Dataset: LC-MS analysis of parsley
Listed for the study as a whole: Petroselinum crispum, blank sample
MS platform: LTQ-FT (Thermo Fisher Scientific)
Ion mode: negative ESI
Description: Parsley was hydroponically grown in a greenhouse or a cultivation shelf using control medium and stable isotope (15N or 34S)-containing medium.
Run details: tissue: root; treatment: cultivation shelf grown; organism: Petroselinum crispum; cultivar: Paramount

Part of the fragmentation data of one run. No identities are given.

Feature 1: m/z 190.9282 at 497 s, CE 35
146.8515 100

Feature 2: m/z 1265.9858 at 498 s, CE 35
780.7809 46
1105.9956 100

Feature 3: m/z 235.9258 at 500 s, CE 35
145.8829 100
191.8183 19

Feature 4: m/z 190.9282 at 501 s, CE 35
146.9402 100

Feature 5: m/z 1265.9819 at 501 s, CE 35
824.2488 39
1106.0312 100
1256.5703 10
1257.8992 36

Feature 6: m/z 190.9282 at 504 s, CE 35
146.9322 100

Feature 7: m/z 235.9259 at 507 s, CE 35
145.8779 100
191.8237 35

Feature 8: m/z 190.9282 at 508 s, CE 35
146.8194 100

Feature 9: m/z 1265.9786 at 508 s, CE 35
1006.0640 59
1105.4138 30
1106.1722 100
1248.1030 14

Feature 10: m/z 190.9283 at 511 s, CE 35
146.8381 100

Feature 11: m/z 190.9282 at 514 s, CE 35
146.9073 100

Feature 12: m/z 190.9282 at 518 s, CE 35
146.8296 100

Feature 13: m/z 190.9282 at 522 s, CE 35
146.9357 100

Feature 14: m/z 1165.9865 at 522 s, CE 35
906.0358 19
1006.2573 100
1097.6941 13
1109.3234 18
1146.3086 41

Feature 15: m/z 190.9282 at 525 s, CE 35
146.8867 100

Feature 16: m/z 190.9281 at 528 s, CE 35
146.9400 100

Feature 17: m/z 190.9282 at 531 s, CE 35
146.8376 100

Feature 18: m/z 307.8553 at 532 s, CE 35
203.0864 4
215.9841 3
217.9903 7
260.9368 5
262.0504 17
263.8931 100
289.0714 4
290.1747 4

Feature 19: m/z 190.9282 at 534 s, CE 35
146.8535 100

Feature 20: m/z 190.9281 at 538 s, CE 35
146.8396 100

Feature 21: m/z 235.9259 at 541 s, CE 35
145.8372 100

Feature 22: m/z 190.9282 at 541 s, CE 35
146.8943 100

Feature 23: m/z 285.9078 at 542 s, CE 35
239.9518 100
257.1697 6
267.2223 6

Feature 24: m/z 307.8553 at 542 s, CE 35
216.0164 7
217.8183 6
236.0136 3
261.1191 8
262.0336 5
263.9077 100

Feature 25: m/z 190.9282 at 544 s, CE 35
146.8534 100

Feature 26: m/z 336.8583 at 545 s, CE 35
146.9103 11
190.9390 100
262.8879 8
292.8004 83

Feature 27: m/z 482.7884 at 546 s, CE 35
336.9356 92
392.7988 27
398.8623 28
408.9159 19
414.2702 10
437.1142 100
446.8065 17
459.4334 57
460.2716 20
464.9116 28

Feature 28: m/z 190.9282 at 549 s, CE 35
146.8785 100

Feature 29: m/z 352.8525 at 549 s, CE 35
218.7937 13
262.9084 100
264.8549 22
276.0676 10
280.9326 12
286.2663 3
307.0236 96
308.8899 19
325.2739 4
330.7105 5

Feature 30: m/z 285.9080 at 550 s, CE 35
239.9719 100
241.8909 5

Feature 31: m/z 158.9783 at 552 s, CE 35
114.9649 100
131.0065 6

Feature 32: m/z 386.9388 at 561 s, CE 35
272.9464 100

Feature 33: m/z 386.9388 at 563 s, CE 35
273.0090 100

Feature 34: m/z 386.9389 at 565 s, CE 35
272.9504 100

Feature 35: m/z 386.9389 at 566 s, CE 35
273.0263 100

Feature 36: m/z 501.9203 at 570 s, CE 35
158.9186 3
272.9997 51
273.9701 13
386.9091 100
387.9141 43

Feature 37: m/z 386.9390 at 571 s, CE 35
272.9307 100

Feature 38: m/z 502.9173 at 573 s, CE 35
159.0399 4
272.9717 47
273.9820 27
274.9818 29
386.9337 50
387.9954 86
389.0376 100

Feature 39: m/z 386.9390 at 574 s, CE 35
272.9274 100

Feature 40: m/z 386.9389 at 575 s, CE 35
272.9210 100

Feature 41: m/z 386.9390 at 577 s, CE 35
272.9431 100

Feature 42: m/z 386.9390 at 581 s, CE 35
272.9370 100

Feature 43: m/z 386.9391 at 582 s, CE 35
272.9378 100

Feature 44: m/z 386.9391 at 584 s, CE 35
272.9575 100

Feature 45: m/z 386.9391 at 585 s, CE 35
272.9360 100

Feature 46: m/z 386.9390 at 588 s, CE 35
272.9506 100

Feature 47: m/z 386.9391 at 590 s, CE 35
272.9426 100

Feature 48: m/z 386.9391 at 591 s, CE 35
272.9383 100

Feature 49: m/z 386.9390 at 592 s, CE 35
272.9172 100

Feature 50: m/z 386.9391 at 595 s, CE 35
273.0042 100

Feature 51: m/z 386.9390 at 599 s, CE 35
272.9500 100

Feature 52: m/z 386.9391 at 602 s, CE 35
272.9236 100

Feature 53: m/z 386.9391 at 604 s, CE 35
272.9232 100

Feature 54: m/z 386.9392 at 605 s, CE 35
272.9606 100

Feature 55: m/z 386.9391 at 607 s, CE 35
272.9596 100

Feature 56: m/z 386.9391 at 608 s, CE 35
272.9455 100

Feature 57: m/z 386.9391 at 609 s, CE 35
272.9604 100

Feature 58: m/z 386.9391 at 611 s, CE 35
272.9459 100

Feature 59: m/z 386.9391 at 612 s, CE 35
272.9366 100

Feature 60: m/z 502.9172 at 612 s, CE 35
158.9945 4
272.9911 57
274.0671 40
274.9904 31
386.9956 72
387.9642 96
388.9250 100
